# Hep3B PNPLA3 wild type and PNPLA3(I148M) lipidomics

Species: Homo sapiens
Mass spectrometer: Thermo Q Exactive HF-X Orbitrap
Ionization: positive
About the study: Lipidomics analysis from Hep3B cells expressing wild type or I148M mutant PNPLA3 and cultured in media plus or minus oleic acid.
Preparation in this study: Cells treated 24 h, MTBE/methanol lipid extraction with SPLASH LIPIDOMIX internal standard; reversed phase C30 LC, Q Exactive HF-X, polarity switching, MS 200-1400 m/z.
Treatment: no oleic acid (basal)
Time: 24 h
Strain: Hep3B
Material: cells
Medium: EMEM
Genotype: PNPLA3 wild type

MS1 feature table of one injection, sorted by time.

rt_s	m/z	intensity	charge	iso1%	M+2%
610	813.308	1.2e6	-	-	-
610	724.201	6.3e5	-	-	-
610	890.578	6.2e5	-	-	-
611	799.913	1.4e6	-	-	-
611	806.639	1.4e6	-	-	-
611	800.905	5.5e5	-	-	-
612	214.368	2.2e6	-	-	-
612	1456.038	1.9e6	1	85	-
612	1468.037	1.6e6	1	70	-
612	1566.054	1.1e6	-	-	-
612	1525.106	8.3e5	-	-	-
613	1544.069	7.0e6	1	75	-
613	760.486	4.6e6	1	50	-
613	1487.029	1.7e6	1	70	56
613	732.672	1.6e6	-	-	-
613	744.410	1.6e6	-	-	-
613	214.371	1.5e6	-	-	-
613	776.458	1.1e6	-	-	-
613	730.577	8.6e5	-	-	-
614	840.575	5.4e6	1	50	29
614	570.547	4.3e6	-	-	-
614	847.602	2.7e6	-	-	-
614	823.548	1.6e6	1	58	-
614	496.420	1.1e6	-	-	-
614	1498.998	9.3e5	-	-	-
614	762.671	5.7e5	-	-	-
615	1502.021	7.6e6	1	95	56
615	385.273	2.9e6	1	30	-
615	341.305	2.8e6	1	31	-
615	664.526	2.0e6	1	47	-
615	1524.007	7.4e5	-	-	-
615	1546.078	3.2e6	1	54	-
615	866.590	3.1e6	1	45	23
615	1494.055	1.7e6	1	90	58
615	1515.056	1.2e6	1	49	-
615	849.563	9.3e5	-	-	-
615	719.503	7.4e5	-	-	-
616	367.320	1.4e6	-	-	-
616	762.508	7.6e5	-	-	-
616	527.434	7.1e5	-	-	-
616	386.341	6.3e5	-	-	-
617	759.562	3.5e6	-	-	-
617	764.440	2.4e6	-	-	-
617	676.490	2.2e6	1	40	-
617	1522.074	1.3e6	-	-	-
618	767.563	6.7e6	-	-	-
618	861.547	3.0e6	1	56	-
618	1570.084	2.0e6	1	85	45
618	1508.066	1.1e6	1	91	-
618	1625.061	1.1e6	1	92	-
618	770.739	1.0e6	-	-	-
618	758.379	9.6e5	-	-	-
618	1550.021	7.3e5	-	-	-
619	1513.045	2.3e6	1	126	-
619	756.474	1.0e6	-	-	-
619	1533.083	9.8e5	-	-	-
619	802.472	9.0e5	-	-	-
619	615.486	7.2e5	-	-	-
619	812.532	6.2e5	-	-	-
620	786.501	5.5e6	1	48	17
620	750.534	3.4e6	-	-	-
620	707.605	2.5e6	1	53	-
620	1482.051	1.5e6	1	87	-
620	771.515	1.5e6	1	51	-
620	765.444	8.7e5	-	-	-
620	1548.090	6.7e5	-	-	-
621	1539.062	3.2e6	1	106	52
621	1651.076	1.1e6	-	-	-
621	727.670	1.1e6	-	-	-
621	794.505	6.6e5	-	-	-
622	822.527	4.2e6	1	55	20
622	1555.093	1.3e6	-	-	-
622	589.519	9.0e5	-	-	-
623	885.548	4.1e6	1	48	-
623	510.488	2.5e6	1	32	-
623	492.477	2.5e6	1	44	-
623	698.556	1.1e6	1	46	-
623	651.535	9.7e5	-	-	-
623	907.532	8.9e5	-	-	-
623	532.470	8.8e5	-	-	-
623	826.601	7.0e5	-	-	-
623	384.326	6.8e5	-	-	-
623	909.545	6.8e5	-	-	-
623	692.578	6.1e5	-	-	-
623	702.651	7.0e6	-	-	-
623	911.562	6.6e5	-	-	-
624	729.661	3.7e6	1	54	-
624	887.563	2.7e6	1	53	-
624	603.533	2.0e6	1	52	-
624	1556.096	1.3e6	1	90	75
624	722.570	7.6e5	-	-	-
624	840.557	7.1e5	-	-	-
624	561.487	6.5e5	-	-	-
624	340.280	5.7e5	-	-	-
624	1550.092	5.5e5	-	-	-
625	797.530	6.7e6	1	55	18
625	702.507	6.5e6	-	-	-
625	862.625	4.8e6	1	49	17
625	734.533	2.0e6	1	39	-
625	716.568	1.7e6	1	46	-
625	884.607	1.4e6	1	30	-
625	691.574	1.4e6	-	-	-
625	1567.117	1.2e6	1	97	83
625	813.498	1.2e6	1	52	-
625	573.488	9.5e5	1	45	-
625	743.676	9.2e5	-	-	-
625	1050.694	7.9e5	1	78	-
625	820.518	6.4e5	-	-	-
625	738.545	6.3e5	-	-	-
625	728.675	6.0e5	-	-	-
626	627.534	6.4e6	1	41	14
626	750.565	5.5e6	1	53	16
626	755.557	3.2e6	-	-	-
626	810.578	1.5e6	-	-	-
626	928.592	1.4e6	1	59	-
626	684.611	1.2e6	-	-	-
626	1531.094	1.1e6	1	90	-
626	791.542	9.4e5	-	-	-
626	859.603	8.2e5	-	-	-
626	265.252	7.7e5	-	-	-
626	311.258	7.1e5	-	-	-
626	647.645	6.6e5	-	-	-
626	658.597	6.4e5	-	-	-
626	438.378	6.2e5	-	-	-
626	520.509	5.7e5	-	-	-
626	1582.113	5.7e5	-	-	-
627	745.656	1.1e6	1	48	-
627	699.604	1.1e6	-	-	-
627	835.589	1.0e6	-	-	-
627	723.603	9.8e5	1	46	-
627	800.590	6.0e5	-	-	-
628	816.549	1.4e6	1	58	-
628	734.567	8.6e5	-	-	-
628	683.657	5.8e5	-	-	-
628	1528.064	5.7e5	-	-	-
629	756.616	5.7e5	-	-	-
629	313.321	5.7e5	-	-	-
630	611.503	1.2e6	-	-	-
630	1561.072	9.4e5	-	-	-
630	688.521	8.2e5	-	-	-
630	1519.091	6.1e5	-	-	-
630	729.523	6.0e5	-	-	-
630	613.519	5.6e6	1	38	-
630	873.550	1.8e6	1	60	-
630	1500.100	1.3e6	1	92	-
630	690.542	1.1e6	-	-	-
630	740.558	1.0e6	-	-	-
630	731.580	6.8e5	-	-	-
631	890.576	6.0e6	1	49	-
631	748.511	4.7e6	1	39	-
631	1478.116	2.9e6	1	85	49
631	742.530	2.5e6	1	35	-
631	639.533	1.7e6	1	58	-
632	916.590	2.2e6	1	51	-
632	1455.089	1.5e6	1	107	-
633	703.933	1.7e6	-	-	-
633	1483.120	1.2e6	-	-	-
633	1421.106	1.1e6	-	-	-
634	1428.123	3.6e6	1	83	31
634	1467.099	1.4e6	-	-	-
634	1076.843	1.2e6	2	100	-
634	808.509	9.0e5	-	-	-
634	741.559	7.7e5	-	-	-
634	1506.084	7.5e5	-	-	-
635	1433.105	2.3e6	1	74	31
635	1459.121	2.2e6	1	89	-
635	722.547	2.0e6	2	92	-
635	1490.096	9.2e5	-	-	-
636	702.652	3.4e6	-	-	-
636	685.567	3.3e6	1	41	-
636	1485.133	1.6e6	-	-	-
636	1066.349	1.4e6	-	-	-
636	725.520	9.4e5	-	-	-
637	1445.126	4.7e6	1	97	65
637	707.585	3.4e6	-	-	-
637	703.689	2.5e6	-	-	-
637	1409.153	2.1e6	-	-	-
637	703.420	1.5e6	-	-	-
637	391.777	1.2e6	-	-	-
637	709.583	1.2e6	-	-	-
638	569.542	3.3e6	-	-	-
638	1548.119	2.1e6	1	69	-
638	836.544	2.0e6	-	-	-
638	703.440	1.6e6	-	-	-
638	704.237	9.4e5	-	-	-
639	536.504	5.6e6	1	34	-
639	518.493	5.3e6	1	38	-
639	376.395	3.4e6	-	-	-
639	703.481	3.3e6	-	-	-
639	563.504	2.1e6	-	-	-
639	661.528	3.2e6	-	-	-
639	776.582	3.1e6	-	-	-
639	850.605	2.6e6	1	68	-
639	729.661	2.1e6	-	-	-
639	365.305	1.4e6	-	-	-
639	1531.114	8.7e5	-	-	-
640	665.656	5.1e6	1	54	17
640	667.614	4.8e6	1	64	-
640	799.920	3.9e6	-	-	-
640	813.301	3.7e6	-	-	-
640	908.616	2.6e6	1	67	-
640	1562.115	2.5e6	1	108	-
640	818.590	2.1e6	1	67	-
640	745.656	2.1e6	-	-	-
640	814.319	2.0e6	-	-	-
640	800.910	1.9e6	-	-	-
640	274.274	1.6e6	-	-	-
640	201.644	1.4e6	-	-	-
640	657.591	1.2e6	-	-	-
640	644.494	1.1e6	-	-	-
641	844.526	4.8e6	1	56	21
641	1588.129	2.1e6	1	89	50
641	1536.093	1.7e6	1	109	-
641	201.638	1.5e6	-	-	-
641	201.890	9.9e5	-	-	-
642	1409.105	3.6e6	1	103	42
642	1638.145	2.8e6	1	103	-
642	1462.082	1.8e6	1	116	-
644	1444.178	1.5e6	-	-	-
646	737.640	5.2e6	-	-	-
646	858.599	5.0e6	1	59	-
646	854.566	4.9e6	1	63	-
646	760.628	3.8e6	1	52	-
646	798.529	3.5e6	1	55	-
646	1424.068	1.3e6	1	85	-
646	811.586	1.3e6	-	-	-
647	744.496	5.4e6	1	46	-
647	706.192	2.6e6	1	43	-
647	712.545	1.9e6	-	-	-
647	706.900	1.5e6	-	-	-
647	750.574	1.5e6	-	-	-
647	1474.070	1.2e6	-	-	-
647	722.553	3.6e6	-	-	-
648	1488.100	3.7e6	1	94	-
648	1450.084	1.3e6	-	-	-
649	786.502	6.4e6	1	56	-
649	712.056	5.2e6	-	-	-
649	701.085	5.1e6	-	-	-
649	1570.085	2.8e6	1	128	72
649	713.072	2.4e6	-	-	-
649	702.074	2.4e6	-	-	-
650	1596.100	2.3e6	1	90	-
651	770.507	2.8e6	-	-	-
651	878.573	2.7e6	-	-	-
651	1546.085	1.9e6	1	106	-
651	614.484	1.5e6	-	-	-
652	520.509	5.1e6	1	33	-
652	820.586	4.8e6	1	53	-
652	601.519	4.4e6	-	-	-
652	715.510	1.8e6	-	-	-
652	302.792	1.5e6	-	-	-
653	904.590	2.6e6	1	74	-
654	649.519	6.9e6	-	-	-
654	793.546	6.6e6	-	-	-
654	732.431	2.9e6	-	-	-
654	1580.069	2.2e6	1	128	74
654	733.194	2.1e6	-	-	-
654	1476.090	1.8e6	-	-	-
655	1486.080	1.6e6	1	106	-
656	650.522	4.5e6	-	-	-
657	1468.110	3.7e6	-	-	-
657	727.782	3.4e6	-	-	-
657	739.400	3.4e6	-	-	-
657	664.492	3.1e6	-	-	-
657	743.539	1.7e6	-	-	-
658	738.387	7.4e6	-	-	-
658	726.788	7.4e6	-	-	-
658	797.587	2.4e6	-	-	-
660	732.454	6.5e6	-	-	-
660	911.565	5.4e6	1	50	-
660	732.674	5.0e6	-	-	-
660	214.369	4.2e6	-	-	-
660	732.411	4.1e6	-	-	-
660	1572.102	3.5e6	1	129	77
660	1548.099	2.6e6	-	-	-
660	1643.111	3.0e6	1	108	69
660	812.544	2.7e6	-	-	-
661	214.365	4.7e6	-	-	-
662	678.544	3.8e6	1	37	-
662	884.615	3.6e6	-	-	-
662	302.790	1.9e6	-	-	-
663	783.488	4.7e6	-	-	-
663	783.640	3.9e6	-	-	-
663	748.526	2.7e6	-	-	-
663	777.199	2.5e6	-	-	-
664	789.011	4.0e6	1	49	-
664	776.206	3.9e6	-	-	-
664	783.504	3.9e6	-	-	-
665	752.523	6.3e6	1	65	-
665	796.584	4.0e6	-	-	-
665	885.622	2.1e6	-	-	-
665	764.715	1.8e6	-	-	-
665	779.540	1.6e6	-	-	-
666	1596.110	2.2e6	-	-	-
667	1590.148	5.3e6	1	100	58
667	717.587	2.0e6	-	-	-
667	704.521	1.1e6	-	-	-
668	863.562	4.0e6	-	-	-
668	732.410	2.8e6	-	-	-
668	1448.068	6.7e6	1	77	52
668	1595.109	2.3e6	-	-	-
668	1617.167	1.6e6	-	-	-
669	1619.109	2.5e6	1	52	-
669	830.568	2.1e6	-	-	-
669	712.491	1.6e6	-	-	-
670	1430.021	3.2e6	1	93	-
670	1568.087	2.4e6	1	143	94
670	864.566	2.3e6	-	-	-
671	862.558	2.3e6	-	-	-
672	1548.101	7.2e6	1	107	-
672	651.535	6.2e6	1	50	-
672	842.570	3.9e6	1	60	-
673	1433.039	1.4e6	-	-	-
674	734.664	1.7e6	-	-	-
674	506.493	2.5e6	-	-	-
674	524.504	1.9e6	-	-	-
675	1574.114	2.5e6	1	93	-
676	1602.074	2.2e6	1	133	73
676	1503.038	1.7e6	-	-	-
676	746.448	1.6e6	-	-	-
679	1627.082	7.2e6	1	74	54
679	758.720	2.1e6	-	-	-
680	551.503	6.6e6	1	30	-
680	909.545	3.8e6	1	58	-
680	764.716	3.5e6	-	-	-
680	1619.109	2.1e6	1	108	-
680	1528.054	1.8e6	-	-	-
680	1645.127	7.1e6	1	100	56
680	341.305	2.3e6	-	-	-
680	732.494	1.6e6	-	-	-
680	768.501	1.5e6	-	-	-
680	758.202	1.5e6	-	-	-
680	1669.124	1.3e6	-	-	-
681	1791.150	3.8e6	1	140	-
681	778.538	3.2e6	1	41	-
681	788.518	3.1e6	-	-	-
681	772.780	1.7e6	-	-	-
681	302.793	1.6e6	-	-	-
681	783.615	1.3e6	-	-	-
682	770.551	2.6e6	-	-	-
682	760.372	1.6e6	-	-	-
682	339.289	1.0e6	-	-	-
683	758.697	2.6e6	-	-	-
683	1515.064	2.5e6	-	-	-
684	758.505	7.1e6	-	-	-
684	749.533	5.9e6	1	47	-
684	1550.111	5.7e6	1	94	51
684	758.465	3.7e6	-	-	-
684	1671.141	2.0e6	1	85	-
684	758.956	2.0e6	-	-	-
685	579.526	4.1e6	-	-	-
685	1545.159	2.0e6	-	-	-
685	802.606	1.9e6	-	-	-
686	913.580	2.6e6	1	59	-
686	1568.158	2.6e6	1	68	-
686	1576.129	1.1e6	-	-	-
687	1482.055	3.2e6	-	-	-
688	1535.099	8.5e5	-	-	-
688	784.670	2.6e6	-	-	-
688	753.491	2.5e6	-	-	-
688	1509.080	2.0e6	1	75	-
688	538.519	1.5e6	-	-	-
688	739.507	1.3e6	-	-	-
688	779.192	1.0e6	-	-	-
689	764.709	4.3e6	-	-	-
689	752.502	4.3e6	-	-	-
689	1433.041	3.5e6	-	-	-
689	604.537	3.5e6	1	29	-
689	723.511	3.3e6	1	51	-
689	1448.067	3.1e6	1	73	-
689	765.728	2.2e6	-	-	-
689	784.650	2.0e6	-	-	-
689	710.949	1.0e6	-	-	-
689	722.160	8.8e5	-	-	-
690	1501.103	6.9e6	1	54	30
690	1432.038	2.4e6	-	-	-
690	796.524	2.2e6	-	-	-
691	1458.054	3.4e6	1	107	48
691	738.505	3.1e6	-	-	-
691	282.279	1.7e6	-	-	-
691	816.591	1.2e6	-	-	-
691	1546.094	1.1e6	1	92	-
691	792.060	9.0e5	-	-	-
691	688.520	7.1e5	-	-	-
692	1529.056	3.1e6	1	45	-
692	816.551	1.2e6	-	-	-
692	687.631	9.4e5	-	-	-
692	227.070	8.8e5	-	-	-
692	1523.087	6.8e5	-	-	-
693	1570.103	1.6e6	1	132	97
693	864.569	1.2e6	-	-	-
693	736.566	9.4e5	-	-	-
693	727.788	6.1e5	-	-	-
694	564.535	1.3e6	1	53	-
694	850.491	8.8e5	-	-	-
694	819.354	8.6e5	-	-	-
694	1505.054	8.2e5	-	-	-
694	805.818	7.9e5	-	-	-
694	1554.073	6.3e6	1	95	55
694	834.527	3.9e6	-	-	-
